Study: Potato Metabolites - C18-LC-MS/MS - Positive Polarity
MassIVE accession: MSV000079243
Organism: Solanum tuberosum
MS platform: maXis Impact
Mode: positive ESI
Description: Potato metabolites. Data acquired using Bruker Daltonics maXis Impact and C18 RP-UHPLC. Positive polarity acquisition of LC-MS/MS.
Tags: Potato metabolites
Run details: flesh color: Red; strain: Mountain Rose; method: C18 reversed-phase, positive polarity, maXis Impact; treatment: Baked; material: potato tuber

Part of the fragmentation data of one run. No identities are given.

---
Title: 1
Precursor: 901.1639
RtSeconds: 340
peaks:
- [86.0984, 14]
- [129.1020, 16]
- [136.0756, 10]
- [138.0558, 9]
- [185.1642, 65]
- [186.1663, 13]
- [199.1061, 20]
- [213.1588, 100]
- [214.1617, 15]
- [227.1014, 33]
- [326.1692, 21]
- [326.2397, 19]
- [764.9524, 15]
- [765.4489, 15]
- [792.4155, 34]
- [792.7504, 37]
- [793.0862, 38]
- [793.4214, 14]
- [830.1083, 12]
- [830.4473, 16]
- [830.7793, 13]
- [901.1580, 36]

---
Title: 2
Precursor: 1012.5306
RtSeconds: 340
peaks:
- [214.1168, 16]
- [326.1700, 41]
- [343.1595, 14]
- [358.1346, 11]
- [397.2422, 11]
- [425.2375, 29]
- [440.2108, 14]
- [457.2029, 27]
- [554.2555, 14]
- [556.3323, 70]
- [557.3342, 24]
- [650.3163, 11]
- [667.3425, 15]
- [668.3343, 9]
- [670.3725, 9]
- [765.3385, 10]
- [782.3649, 38]
- [783.3669, 14]
- [864.4169, 15]
- [881.4352, 56]
- [882.4375, 31]
- [1012.5300, 100]

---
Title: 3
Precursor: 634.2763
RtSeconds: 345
peaks:
- [86.0983, 5]
- [114.0911, 9]
- [115.0872, 7]
- [129.1024, 13]
- [131.1167, 6]
- [136.0749, 16]
- [157.0974, 14]
- [169.1334, 6]
- [199.1064, 7]
- [201.0546, 11]
- [270.1114, 5]
- [293.0795, 13]
- [307.0959, 25]
- [308.1024, 7]
- [323.0914, 12]
- [325.1055, 86]
- [326.1081, 23]
- [327.1089, 5]
- [351.0851, 100]
- [352.0893, 26]
- [460.1761, 12]
- [486.1551, 6]

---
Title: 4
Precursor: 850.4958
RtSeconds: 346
peaks:
- [850.4970, 100]

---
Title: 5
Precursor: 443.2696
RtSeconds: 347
peaks:
- [398.3411, 100]
- [399.3439, 29]
- [400.3467, 4]

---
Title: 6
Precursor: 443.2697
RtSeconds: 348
peaks:
- [129.0539, 4]
- [398.3402, 100]
- [399.3446, 32]
- [400.3471, 6]

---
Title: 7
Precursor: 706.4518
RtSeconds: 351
peaks:
- [263.1341, 1]
- [704.4308, 1]
- [706.4518, 100]

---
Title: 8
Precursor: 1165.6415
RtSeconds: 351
peaks:
- [852.5085, 100]
- [853.5129, 55]
- [854.5135, 18]

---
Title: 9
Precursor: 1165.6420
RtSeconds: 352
peaks:
- [852.5085, 100]
- [853.5146, 47]
- [854.5145, 14]
- [855.5251, 5]
- [867.4860, 5]

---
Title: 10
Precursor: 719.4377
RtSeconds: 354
peaks:
- [86.0974, 48]
- [110.0728, 23]
- [120.0786, 26]
- [129.1009, 66]
- [136.0736, 42]
- [187.1431, 43]
- [200.1371, 32]
- [215.1457, 24]
- [216.0973, 24]
- [226.1156, 36]
- [227.1032, 28]
- [245.1866, 29]
- [252.1322, 100]
- [270.1451, 42]
- [287.0948, 26]
- [338.2395, 24]
- [400.1783, 26]
- [511.3085, 27]
- [514.3199, 31]
- [515.3259, 24]
- [597.3528, 27]
- [597.8533, 25]

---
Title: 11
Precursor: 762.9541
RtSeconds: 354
peaks:
- [86.0983, 21]
- [129.1030, 13]
- [141.1024, 18]
- [169.0972, 36]
- [173.1283, 62]
- [187.1445, 44]
- [201.1227, 23]
- [215.1386, 29]
- [245.1846, 39]
- [252.1331, 100]
- [253.1358, 17]
- [270.1436, 60]
- [287.0963, 12]
- [365.2175, 16]
- [383.2302, 17]
- [412.2911, 15]
- [514.3226, 53]
- [515.3230, 15]
- [572.3022, 12]
- [631.8553, 17]
- [640.8635, 18]
- [688.9058, 11]

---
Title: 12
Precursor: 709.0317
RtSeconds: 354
peaks:
- [86.0980, 15]
- [120.0813, 27]
- [129.1037, 24]
- [136.0756, 21]
- [139.0868, 11]
- [159.0698, 10]
- [159.0860, 9]
- [173.1282, 13]
- [199.1090, 10]
- [213.0885, 9]
- [215.1391, 15]
- [217.1336, 16]
- [237.1264, 9]
- [245.1306, 15]
- [263.1349, 18]
- [264.1401, 11]
- [302.0963, 9]
- [333.1530, 20]
- [399.2559, 9]
- [705.4337, 13]
- [706.4514, 100]
- [707.4548, 85]

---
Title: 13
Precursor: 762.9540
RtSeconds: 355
peaks:
- [86.0984, 44]
- [129.1023, 43]
- [141.1021, 26]
- [169.0979, 52]
- [173.1273, 100]
- [187.1437, 83]
- [201.1245, 27]
- [215.1395, 39]
- [226.1167, 24]
- [245.1852, 62]
- [252.1338, 99]
- [270.1427, 79]
- [271.1483, 20]
- [355.2371, 20]
- [365.2183, 24]
- [412.2911, 21]
- [514.3207, 50]
- [515.3260, 22]
- [631.8533, 31]
- [632.3599, 19]
- [640.8636, 20]
- [641.3616, 24]

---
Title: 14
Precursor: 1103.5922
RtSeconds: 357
peaks:
- [129.1010, 2]
- [169.1314, 2]
- [186.1242, 3]
- [197.1271, 4]
- [204.0862, 2]
- [300.1196, 2]
- [310.2104, 2]
- [371.1540, 3]
- [425.2393, 5]
- [543.2682, 3]
- [567.3589, 4]
- [644.3366, 2]
- [743.3875, 2]
- [832.4626, 2]
- [891.4783, 2]
- [891.9753, 3]
- [942.4973, 3]
- [1021.5317, 2]
- [1039.5526, 2]
- [1094.5801, 3]
- [1095.0902, 2]
- [1103.5928, 100]

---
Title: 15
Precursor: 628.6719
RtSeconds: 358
peaks:
- [86.0984, 10]
- [120.0813, 32]
- [129.1025, 52]
- [173.1283, 100]
- [201.1233, 29]
- [217.1331, 53]
- [218.1479, 33]
- [219.1500, 19]
- [230.0764, 15]
- [233.1641, 9]
- [245.1281, 67]
- [246.1310, 10]
- [247.1432, 21]
- [344.1962, 40]
- [345.1982, 11]
- [411.2481, 14]
- [463.2694, 13]
- [478.3014, 9]
- [491.2638, 21]
- [492.2648, 9]
- [577.3688, 9]
- [602.2426, 9]

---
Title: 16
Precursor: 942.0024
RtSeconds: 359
peaks:
- [120.0815, 9]
- [129.1021, 25]
- [173.1277, 20]
- [201.1227, 19]
- [218.1492, 34]
- [219.1509, 7]
- [242.1852, 6]
- [245.1274, 12]
- [331.2338, 8]
- [344.1949, 15]
- [430.1930, 5]
- [478.2997, 12]
- [491.2643, 7]
- [580.2847, 5]
- [604.3476, 5]
- [703.3527, 6]
- [703.8531, 5]
- [821.4917, 13]
- [822.4963, 6]
- [841.9460, 4]
- [842.4427, 5]
- [942.0002, 100]

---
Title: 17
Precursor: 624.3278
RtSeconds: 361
peaks:
- [120.0807, 10]
- [129.1026, 14]
- [173.1281, 19]
- [201.1233, 7]
- [217.1330, 14]
- [218.1481, 10]
- [219.1498, 5]
- [245.1282, 19]
- [247.1435, 6]
- [344.1954, 16]
- [393.9684, 5]
- [455.9864, 4]
- [475.9951, 5]
- [477.9870, 6]
- [491.2639, 6]
- [540.0064, 13]
- [558.0170, 6]
- [622.0290, 100]

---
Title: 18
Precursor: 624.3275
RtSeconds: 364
peaks:
- [120.0808, 5]
- [129.1032, 5]
- [173.1287, 8]
- [217.1332, 6]
- [245.1275, 7]
- [344.1952, 5]
- [393.9697, 4]
- [475.9918, 4]
- [477.9880, 6]
- [540.0044, 15]
- [558.0138, 5]
- [622.0282, 100]

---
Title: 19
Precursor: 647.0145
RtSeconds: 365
peaks:
- [86.0980, 25]
- [120.0806, 100]
- [129.1014, 52]
- [136.0751, 17]
- [166.0856, 40]
- [173.1281, 21]
- [217.1313, 100]
- [235.1090, 30]
- [240.1328, 17]
- [245.1274, 32]
- [265.1529, 30]
- [270.1905, 18]
- [344.1971, 17]
- [470.3075, 21]
- [471.3109, 16]
- [541.3922, 17]
- [569.3779, 32]
- [576.8027, 18]
- [585.8032, 44]
- [586.3104, 32]
- [586.8082, 20]
- [637.3232, 25]

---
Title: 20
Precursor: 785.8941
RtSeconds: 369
peaks:
- [120.0814, 17]
- [166.0858, 19]
- [173.1283, 62]
- [174.1304, 8]
- [201.1232, 28]
- [217.1329, 66]
- [218.1365, 11]
- [219.1480, 11]
- [230.0763, 8]
- [245.1279, 100]
- [246.1302, 16]
- [247.1429, 11]
- [265.1541, 35]
- [344.1964, 42]
- [345.1985, 11]
- [359.1198, 8]
- [430.1900, 9]
- [504.2812, 9]
- [509.2750, 52]
- [510.2771, 21]
- [580.2841, 17]
- [580.7859, 11]

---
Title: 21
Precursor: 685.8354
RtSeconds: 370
peaks:
- [120.0805, 48]
- [121.0838, 11]
- [129.1022, 17]
- [166.0857, 30]
- [202.0818, 11]
- [217.1325, 100]
- [218.1375, 22]
- [219.1472, 19]
- [230.0753, 38]
- [244.1263, 12]
- [245.1277, 95]
- [246.1304, 16]
- [247.1424, 11]
- [265.1539, 31]
- [344.1952, 31]
- [359.1177, 18]
- [466.2266, 14]
- [480.2258, 26]
- [480.7245, 12]
- [504.2793, 13]
- [509.2727, 25]
- [602.2423, 30]

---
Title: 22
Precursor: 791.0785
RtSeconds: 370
peaks:
- [120.0802, 50]
- [129.1037, 22]
- [136.0750, 41]
- [166.0855, 47]
- [167.0898, 19]
- [172.0713, 16]
- [173.1281, 70]
- [201.1244, 19]
- [202.1244, 16]
- [217.1335, 100]
- [218.1359, 27]
- [219.1465, 25]
- [230.0789, 15]
- [245.1290, 91]
- [246.1307, 43]
- [265.1521, 50]
- [335.1349, 28]
- [344.1967, 33]
- [345.1986, 24]
- [359.1179, 20]
- [509.2730, 41]
- [510.2735, 28]

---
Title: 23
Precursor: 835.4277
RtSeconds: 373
peaks:
- [120.0808, 17]
- [166.0855, 16]
- [173.1279, 16]
- [183.1131, 15]
- [201.1227, 27]
- [217.1331, 58]
- [218.1364, 11]
- [219.1487, 12]
- [245.1267, 100]
- [246.1314, 16]
- [247.1430, 10]
- [265.1537, 33]
- [282.1795, 14]
- [316.2000, 8]
- [344.1953, 45]
- [345.1991, 9]
- [509.2751, 70]
- [510.2767, 22]
- [629.8183, 14]
- [630.3181, 8]
- [703.3539, 9]
- [703.8505, 8]

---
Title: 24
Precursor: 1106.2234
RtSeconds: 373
peaks:
- [86.0984, 23]
- [116.0716, 100]
- [120.0792, 23]
- [136.0749, 31]
- [143.1182, 17]
- [163.0627, 18]
- [171.1108, 17]
- [187.1458, 19]
- [215.1380, 17]
- [217.1320, 24]
- [245.1284, 30]
- [263.1362, 17]
- [1065.4757, 30]
- [1066.4760, 17]
- [1085.2197, 20]
- [1085.4581, 28]
- [1092.4686, 18]
- [1092.7117, 24]
- [1101.2645, 17]
- [1101.4896, 19]
- [1101.9763, 21]
- [1102.2036, 17]

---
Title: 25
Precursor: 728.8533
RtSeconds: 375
peaks:
- [86.0955, 14]
- [120.0801, 30]
- [129.1027, 33]
- [147.0405, 14]
- [166.0864, 41]
- [215.1014, 17]
- [217.1337, 72]
- [218.1333, 17]
- [219.1473, 21]
- [244.1242, 15]
- [245.1276, 100]
- [246.1293, 27]
- [265.1541, 44]
- [271.0627, 15]
- [344.1965, 32]
- [359.1584, 12]
- [376.1793, 12]
- [509.2750, 45]
- [523.2421, 17]
- [670.2745, 13]
- [688.2750, 20]
- [689.2829, 14]

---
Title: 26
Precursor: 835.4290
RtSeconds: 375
peaks:
- [120.0804, 52]
- [129.1000, 41]
- [136.0387, 26]
- [166.0863, 31]
- [199.1787, 21]
- [217.1315, 100]
- [218.1320, 31]
- [219.1438, 33]
- [228.1291, 22]
- [233.1640, 38]
- [235.1105, 23]
- [244.0918, 32]
- [245.1281, 67]
- [246.1357, 23]
- [258.1044, 22]
- [265.1537, 42]
- [298.1705, 23]
- [344.1963, 53]
- [345.2023, 33]
- [509.2738, 69]
- [510.2817, 29]
- [571.2855, 24]

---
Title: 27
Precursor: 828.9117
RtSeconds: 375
peaks:
- [86.0984, 14]
- [120.0798, 24]
- [129.1016, 13]
- [166.0864, 21]
- [173.1270, 44]
- [183.1119, 13]
- [201.1229, 37]
- [217.1332, 88]
- [218.1374, 14]
- [219.1467, 17]
- [245.1273, 100]
- [246.1335, 16]
- [258.1075, 12]
- [265.1533, 49]
- [282.1813, 12]
- [344.1950, 47]
- [509.2742, 73]
- [510.2806, 26]
- [525.3018, 12]
- [552.7697, 12]
- [623.3000, 16]
- [623.7995, 13]

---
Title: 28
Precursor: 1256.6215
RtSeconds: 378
peaks:
- [147.0424, 16]
- [177.0556, 13]
- [228.1299, 16]
- [242.1185, 16]
- [263.1568, 13]
- [271.0591, 21]
- [293.1094, 13]
- [344.1971, 19]
- [345.1994, 13]
- [462.1803, 14]
- [504.2806, 15]
- [509.2661, 24]
- [635.2618, 23]
- [748.3516, 57]
- [750.3713, 14]
- [790.9642, 14]
- [821.9713, 13]
- [865.8983, 13]
- [992.4738, 13]
- [1092.5533, 13]
- [1253.6780, 13]
- [1256.6165, 100]

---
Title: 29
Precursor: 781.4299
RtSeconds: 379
peaks:
- [84.0836, 34]
- [129.1017, 65]
- [136.0723, 29]
- [195.1113, 55]
- [197.1256, 28]
- [212.1386, 55]
- [216.1333, 44]
- [244.0897, 31]
- [260.1964, 66]
- [306.1451, 31]
- [344.2022, 28]
- [347.2274, 34]
- [356.2280, 100]
- [357.1768, 36]
- [418.2678, 29]
- [531.2764, 30]
- [565.3313, 32]
- [595.3006, 42]
- [621.3687, 40]
- [632.3467, 31]
- [652.3641, 40]
- [722.4090, 39]

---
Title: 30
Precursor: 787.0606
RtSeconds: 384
peaks:
- [120.0807, 100]
- [129.1024, 22]
- [136.0762, 38]
- [138.1263, 16]
- [145.0497, 18]
- [166.0861, 60]
- [183.1187, 20]
- [201.1221, 21]
- [217.1322, 75]
- [226.1187, 24]
- [233.1679, 19]
- [245.1269, 92]
- [263.1041, 19]
- [265.1531, 51]
- [279.2320, 16]
- [324.1172, 16]
- [341.1823, 16]
- [344.1951, 29]
- [376.1918, 16]
- [509.2776, 36]
- [510.2777, 18]
- [785.4741, 16]

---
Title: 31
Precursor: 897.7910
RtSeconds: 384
peaks:
- [136.0760, 33]
- [183.1525, 30]
- [185.1675, 24]
- [199.1063, 38]
- [203.0972, 25]
- [215.1390, 27]
- [227.1000, 82]
- [228.1069, 23]
- [228.1370, 24]
- [326.1723, 33]
- [428.3057, 25]
- [487.3181, 25]
- [603.7681, 28]
- [673.3966, 24]
- [733.3036, 28]
- [733.8022, 39]
- [824.4377, 24]
- [894.8214, 88]
- [895.1538, 100]
- [895.4926, 91]
- [895.8246, 76]
- [896.1570, 40]

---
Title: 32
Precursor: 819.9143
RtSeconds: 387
peaks:
- [86.1016, 28]
- [104.0541, 26]
- [129.1053, 30]
- [185.1651, 25]
- [199.0708, 24]
- [199.1790, 24]
- [200.1408, 25]
- [226.0819, 34]
- [228.1336, 34]
- [244.0928, 73]
- [297.1157, 73]
- [301.1115, 29]
- [315.1270, 100]
- [382.2107, 39]
- [400.1897, 25]
- [428.2104, 36]
- [487.3241, 25]
- [511.2524, 33]
- [673.3902, 68]
- [674.3876, 30]
- [686.3192, 25]
- [772.4522, 59]

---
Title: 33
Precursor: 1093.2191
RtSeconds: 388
peaks:
- [116.0705, 31]
- [147.1149, 32]
- [228.1336, 31]
- [244.0931, 55]
- [260.2016, 52]
- [297.1192, 43]
- [301.1082, 33]
- [315.1297, 87]
- [428.2127, 30]
- [487.3216, 49]
- [673.3866, 95]
- [674.3903, 45]
- [772.4580, 49]
- [773.4505, 31]
- [839.3882, 37]
- [896.4078, 36]
- [900.5110, 100]
- [901.5141, 45]
- [999.5846, 80]
- [1000.5762, 42]
- [1026.4404, 31]
- [1082.4827, 46]

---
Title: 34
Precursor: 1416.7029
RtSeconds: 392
peaks:
- [244.0937, 20]
- [358.1379, 10]
- [538.3228, 9]
- [635.3392, 11]
- [665.2914, 10]
- [683.2999, 10]
- [734.4113, 10]
- [764.3638, 10]
- [765.3464, 14]
- [782.3671, 38]
- [783.3687, 17]
- [878.4231, 11]
- [895.4507, 32]
- [896.4487, 11]
- [1042.5245, 17]
- [1043.5281, 11]
- [1059.5643, 11]
- [1060.5763, 9]
- [1170.5754, 12]
- [1171.5762, 9]
- [1299.6191, 12]
- [1416.6998, 100]

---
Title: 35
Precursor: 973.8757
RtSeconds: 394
peaks:
- [86.0972, 40]
- [116.0677, 34]
- [120.0810, 62]
- [129.1021, 60]
- [157.1343, 32]
- [163.0581, 57]
- [171.1136, 33]
- [183.0748, 64]
- [200.0999, 38]
- [201.1063, 33]
- [202.0819, 41]
- [231.1017, 44]
- [244.0920, 44]
- [300.1540, 44]
- [326.1672, 34]
- [330.1648, 55]
- [357.1717, 36]
- [437.1653, 46]
- [668.3501, 32]
- [765.4185, 32]
- [814.4469, 31]
- [973.8746, 100]

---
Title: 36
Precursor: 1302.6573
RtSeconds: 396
peaks:
- [297.1906, 14]
- [326.1689, 28]
- [357.1810, 21]
- [425.2395, 33]
- [538.3289, 17]
- [551.2559, 28]
- [569.2537, 20]
- [635.3398, 37]
- [650.3107, 17]
- [668.3262, 70]
- [669.3239, 22]
- [734.4145, 17]
- [764.3869, 15]
- [781.4065, 67]
- [782.4056, 28]
- [928.4692, 19]
- [929.4778, 16]
- [1056.5393, 31]
- [1059.5740, 20]
- [1060.5768, 23]
- [1185.5886, 15]
- [1302.6594, 100]

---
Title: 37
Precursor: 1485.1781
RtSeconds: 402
peaks:
- [116.0720, 28]
- [229.1520, 27]
- [425.2345, 19]
- [570.2890, 29]
- [895.4517, 25]
- [977.4847, 23]
- [994.5212, 66]
- [995.5103, 26]
- [1059.5613, 24]
- [1107.6073, 36]
- [1108.6094, 22]
- [1254.6779, 23]
- [1398.6107, 27]
- [1399.2561, 19]
- [1436.2882, 35]
- [1436.6207, 74]
- [1436.9587, 91]
- [1437.2958, 84]
- [1437.4446, 20]
- [1437.6200, 100]
- [1437.9603, 58]
- [1438.2833, 44]

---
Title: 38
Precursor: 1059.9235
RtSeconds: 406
peaks:
- [86.0973, 10]
- [129.1026, 7]
- [183.1483, 17]
- [199.1100, 7]
- [200.1072, 8]
- [211.1434, 8]
- [213.1584, 8]
- [227.1019, 28]
- [270.1803, 22]
- [284.1980, 8]
- [325.1878, 7]
- [381.2516, 7]
- [466.3380, 11]
- [951.5062, 9]
- [971.5480, 8]
- [988.8731, 8]
- [1000.3826, 7]
- [1022.8803, 8]
- [1027.2239, 10]
- [1050.9446, 9]
- [1053.9204, 9]
- [1059.9221, 100]

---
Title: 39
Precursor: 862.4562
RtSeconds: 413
peaks:
- [86.0956, 15]
- [110.0725, 8]
- [115.0869, 8]
- [116.0750, 8]
- [120.0802, 17]
- [121.0822, 8]
- [130.0645, 10]
- [136.0743, 22]
- [136.1060, 9]
- [173.0909, 8]
- [176.0700, 7]
- [181.0677, 9]
- [185.0654, 8]
- [205.0950, 8]
- [216.1438, 8]
- [217.0802, 9]
- [241.0768, 9]
- [313.1891, 8]
- [355.1443, 12]
- [804.4192, 11]
- [832.3870, 8]
- [862.4567, 100]

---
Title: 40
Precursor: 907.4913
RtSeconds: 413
peaks:
- [118.0856, 27]
- [120.0801, 100]
- [157.1367, 28]
- [183.1104, 28]
- [185.1289, 59]
- [229.1180, 63]
- [241.0825, 34]
- [258.1070, 61]
- [276.1316, 68]
- [298.2101, 62]
- [326.1673, 28]
- [357.1784, 41]
- [358.1550, 31]
- [375.1866, 51]
- [405.1761, 43]
- [522.2568, 47]
- [540.2836, 31]
- [589.8222, 28]
- [635.3387, 35]
- [646.3651, 34]
- [754.4072, 31]
- [755.4169, 33]

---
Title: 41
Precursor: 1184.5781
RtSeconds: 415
peaks:
- [228.1318, 44]
- [260.1960, 32]
- [315.1327, 22]
- [357.1721, 20]
- [373.2768, 25]
- [474.3230, 36]
- [539.2599, 20]
- [542.2538, 39]
- [603.3677, 26]
- [638.3073, 20]
- [655.3378, 41]
- [660.3896, 100]
- [661.3950, 29]
- [756.3842, 32]
- [759.4570, 43]
- [887.5182, 78]
- [888.5280, 19]
- [914.4412, 22]
- [986.5906, 60]
- [987.5831, 28]
- [1099.6710, 42]
- [1100.6721, 20]

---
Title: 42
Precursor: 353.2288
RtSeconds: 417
peaks:
- [77.0412, 9]
- [99.0722, 8]
- [99.1059, 12]
- [111.0796, 10]
- [116.0702, 9]
- [117.0368, 11]
- [119.0538, 9]
- [135.0549, 9]
- [137.0261, 7]
- [140.1462, 14]
- [159.0885, 8]
- [163.0403, 7]
- [163.0619, 7]
- [164.9813, 7]
- [167.0340, 7]
- [179.0320, 8]
- [206.0079, 8]
- [213.9947, 10]
- [280.9859, 7]
- [312.0219, 9]
- [347.0797, 9]
- [353.2292, 100]

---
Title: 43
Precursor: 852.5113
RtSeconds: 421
peaks:
- [84.0780, 7]
- [86.1021, 9]
- [116.0696, 12]
- [117.0734, 8]
- [118.0126, 7]
- [120.0841, 7]
- [129.1022, 11]
- [140.0661, 7]
- [171.1188, 6]
- [201.1228, 9]
- [235.1089, 8]
- [237.1180, 8]
- [263.1483, 7]
- [413.1835, 8]
- [450.1861, 8]
- [551.8529, 7]
- [612.2607, 7]
- [627.0098, 8]
- [627.6224, 7]
- [648.7079, 7]
- [818.1809, 8]
- [852.5103, 100]

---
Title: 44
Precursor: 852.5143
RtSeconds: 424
peaks:
- [84.0816, 13]
- [103.0537, 11]
- [112.0904, 11]
- [116.0734, 10]
- [119.0472, 10]
- [136.0744, 10]
- [175.1135, 9]
- [185.1599, 11]
- [187.1412, 11]
- [197.1293, 11]
- [237.0414, 11]
- [237.1265, 13]
- [658.8348, 14]
- [694.4050, 10]
- [799.1094, 9]
- [807.8904, 10]
- [826.7339, 9]
- [830.4427, 9]
- [831.4285, 9]
- [849.4473, 10]
- [850.5329, 13]
- [852.5083, 100]

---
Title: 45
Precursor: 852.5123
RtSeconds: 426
peaks:
- [86.1028, 10]
- [102.0569, 11]
- [116.0699, 10]
- [117.0726, 10]
- [121.0884, 9]
- [129.1064, 27]
- [159.0902, 10]
- [169.1340, 12]
- [185.0994, 9]
- [216.1319, 9]
- [221.1090, 9]
- [255.1631, 9]
- [277.1327, 11]
- [318.6880, 12]
- [450.1394, 9]
- [526.2289, 11]
- [603.2949, 14]
- [651.0391, 9]
- [819.2158, 9]
- [830.2019, 9]
- [850.4924, 9]
- [852.5079, 100]

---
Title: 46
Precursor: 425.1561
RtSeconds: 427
peaks:
- [84.0835, 11]
- [101.1091, 11]
- [102.0510, 10]
- [119.0502, 12]
- [120.0565, 11]
- [121.0690, 19]
- [176.1491, 11]
- [178.9655, 10]
- [179.0426, 9]
- [185.1031, 9]
- [190.0017, 12]
- [193.1335, 9]
- [211.1017, 9]
- [243.0175, 14]
- [255.1293, 10]
- [256.0575, 9]
- [289.1080, 9]
- [292.0345, 10]
- [295.2167, 9]
- [306.1026, 10]
- [418.2388, 12]
- [425.1561, 100]

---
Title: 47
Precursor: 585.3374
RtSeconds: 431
peaks:
- [86.1120, 4]
- [99.0444, 4]
- [102.0928, 5]
- [103.0536, 4]
- [123.1151, 12]
- [124.1190, 5]
- [159.0623, 8]
- [176.0880, 6]
- [202.1068, 16]
- [216.1223, 100]
- [217.1266, 9]
- [242.1362, 10]
- [244.1500, 4]
- [324.2152, 11]
- [330.1621, 4]
- [371.2167, 16]
- [372.2244, 7]
- [409.1517, 4]
- [558.0098, 5]
- [585.3340, 22]

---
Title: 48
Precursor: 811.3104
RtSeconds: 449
peaks:
- [86.1157, 15]
- [110.0724, 13]
- [113.0714, 14]
- [119.0494, 12]
- [120.0795, 11]
- [129.1002, 12]
- [136.0850, 10]
- [157.1422, 10]
- [182.0749, 10]
- [215.1402, 11]
- [237.1339, 11]
- [316.1728, 10]
- [409.1606, 47]
- [410.1683, 19]
- [411.1566, 12]
- [419.2233, 10]
- [425.1360, 100]
- [426.1478, 18]
- [486.9131, 10]
- [503.3133, 11]
- [630.3448, 13]
- [777.0893, 12]

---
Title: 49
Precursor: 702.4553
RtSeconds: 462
peaks:
- [280.2612, 9]
- [298.2719, 14]
- [316.2842, 100]
- [317.2875, 16]

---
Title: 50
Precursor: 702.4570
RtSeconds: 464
peaks:
- [86.0991, 6]
- [88.0397, 7]
- [100.0761, 7]
- [129.1019, 16]
- [153.1057, 5]
- [156.0772, 9]
- [169.1446, 7]
- [171.1135, 6]
- [185.1057, 6]
- [245.2231, 6]
- [250.2630, 6]
- [266.1031, 5]
- [274.2012, 6]
- [280.2649, 19]
- [281.1223, 6]
- [298.2758, 22]
- [316.2836, 100]
- [317.2835, 33]
- [338.1912, 5]
- [398.8765, 5]
- [518.0327, 5]
- [640.2426, 5]

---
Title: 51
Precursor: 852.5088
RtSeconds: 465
peaks:
- [86.0936, 13]
- [120.0778, 13]
- [121.0296, 11]
- [130.0803, 11]
- [136.0806, 13]
- [148.1085, 14]
- [226.0771, 14]
- [228.1537, 14]
- [245.1079, 13]
- [245.1328, 14]
- [276.0514, 11]
- [299.2237, 14]
- [329.1346, 11]
- [356.2405, 11]
- [391.0919, 12]
- [430.1512, 11]
- [430.2089, 12]
- [547.3171, 12]
- [707.2167, 11]
- [713.3560, 15]
- [850.5033, 20]
- [852.5099, 100]

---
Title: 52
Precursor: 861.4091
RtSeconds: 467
peaks:
- [86.1047, 8]
- [120.0822, 9]
- [132.1019, 13]
- [138.0941, 7]
- [140.9853, 7]
- [144.1118, 8]
- [171.0797, 7]
- [185.0966, 10]
- [200.1378, 11]
- [205.1667, 7]
- [218.1653, 7]
- [229.1579, 7]
- [325.0877, 8]
- [477.1435, 8]
- [588.3564, 8]
- [627.6521, 9]
- [694.1065, 7]
- [725.7752, 7]
- [754.4375, 8]
- [772.0924, 7]
- [830.4600, 7]
- [861.4064, 100]

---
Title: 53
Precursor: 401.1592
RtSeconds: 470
peaks:
- [92.0565, 13]
- [115.9625, 25]
- [117.9563, 14]
- [119.0495, 100]
- [120.0562, 22]
- [125.9924, 12]
- [126.0929, 11]
- [129.1024, 14]
- [131.9767, 11]
- [141.0467, 9]
- [157.9758, 10]
- [159.9724, 11]
- [160.9889, 9]
- [210.0715, 10]
- [229.9180, 12]
- [249.1463, 11]
- [287.2292, 10]
- [307.9713, 10]
- [309.9492, 14]
- [333.9084, 12]
- [368.0077, 10]
- [395.9774, 19]

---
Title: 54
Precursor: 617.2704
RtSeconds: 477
peaks:
- [109.0318, 29]
- [112.0904, 32]
- [120.1278, 27]
- [129.1016, 47]
- [132.1086, 26]
- [136.0733, 45]
- [137.9912, 29]
- [157.1297, 31]
- [171.1082, 29]
- [187.1374, 28]
- [209.0524, 32]
- [216.0704, 29]
- [248.9736, 27]
- [283.0196, 100]
- [320.2943, 30]
- [331.9564, 27]
- [413.9702, 38]
- [415.9909, 27]
- [455.9842, 37]
- [477.9994, 51]
- [493.9984, 30]
- [540.0016, 76]

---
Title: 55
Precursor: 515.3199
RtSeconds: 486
peaks:
- [86.0997, 12]
- [93.0729, 6]
- [95.0842, 6]
- [104.1091, 10]
- [111.0424, 5]
- [121.1040, 6]
- [125.0008, 18]
- [126.0080, 5]
- [129.1059, 5]
- [149.1310, 7]
- [161.1292, 5]
- [184.0734, 100]
- [184.1283, 6]
- [185.0851, 6]
- [213.0907, 7]
- [228.9711, 5]
- [243.2105, 9]
- [261.2160, 12]
- [262.2224, 5]
- [293.1326, 5]
- [335.2539, 5]
- [453.1698, 5]

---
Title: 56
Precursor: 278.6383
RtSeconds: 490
peaks:
- [86.0991, 26]
- [87.1057, 14]
- [98.9846, 15]
- [104.1084, 96]
- [105.1085, 21]
- [112.9901, 47]
- [119.0624, 16]
- [124.9999, 57]
- [130.9997, 26]
- [136.9315, 62]
- [154.9440, 28]
- [162.9473, 49]
- [163.0148, 15]
- [166.0620, 24]
- [180.9570, 68]
- [184.0735, 100]
- [192.9581, 19]
- [198.9662, 27]
- [201.0493, 15]
- [210.9682, 17]
- [240.1015, 22]
- [243.0964, 18]

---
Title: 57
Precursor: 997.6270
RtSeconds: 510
peaks:
- [104.1077, 21]
- [184.0731, 23]
- [185.0741, 4]
- [502.3313, 4]
- [520.3392, 100]
- [521.3423, 39]
- [522.3407, 6]
- [542.3206, 4]

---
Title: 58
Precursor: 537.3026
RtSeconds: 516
peaks:
- [111.0927, 2]
- [115.9630, 3]
- [119.0841, 2]
- [130.1097, 3]
- [135.1240, 3]
- [156.0424, 2]
- [171.1030, 3]
- [181.0514, 3]
- [184.0777, 2]
- [185.0164, 3]
- [199.1761, 4]
- [203.0560, 2]
- [212.9486, 2]
- [223.0943, 2]
- [237.9605, 2]
- [244.2121, 3]
- [254.0930, 2]
- [259.0768, 3]
- [259.1112, 3]
- [295.1525, 3]
- [372.1997, 2]
- [537.3022, 100]

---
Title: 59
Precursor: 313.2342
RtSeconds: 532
peaks:
- [88.0771, 9]
- [98.1008, 15]
- [105.0637, 7]
- [107.0863, 11]
- [118.0816, 12]
- [148.0916, 10]
- [149.0586, 11]
- [154.9986, 9]
- [171.0095, 9]
- [187.1511, 10]
- [190.0181, 11]
- [191.1105, 11]
- [197.1525, 7]
- [201.1566, 11]
- [243.0577, 7]
- [255.1292, 12]
- [265.0922, 9]
- [267.0901, 7]
- [273.0731, 9]
- [279.2719, 8]
- [297.6815, 9]
- [313.2344, 100]

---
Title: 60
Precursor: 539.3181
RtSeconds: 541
peaks:
- [91.0766, 9]
- [102.0539, 9]
- [119.0536, 8]
- [125.0613, 7]
- [127.0884, 7]
- [136.0767, 9]
- [138.0497, 10]
- [164.9333, 8]
- [175.0688, 10]
- [181.1291, 8]
- [185.0571, 7]
- [203.0590, 10]
- [206.1562, 8]
- [244.1408, 8]
- [268.1700, 10]
- [337.1098, 8]
- [351.1885, 7]
- [404.2876, 7]
- [444.2320, 8]
- [456.2900, 7]
- [498.2143, 9]
- [539.3185, 100]
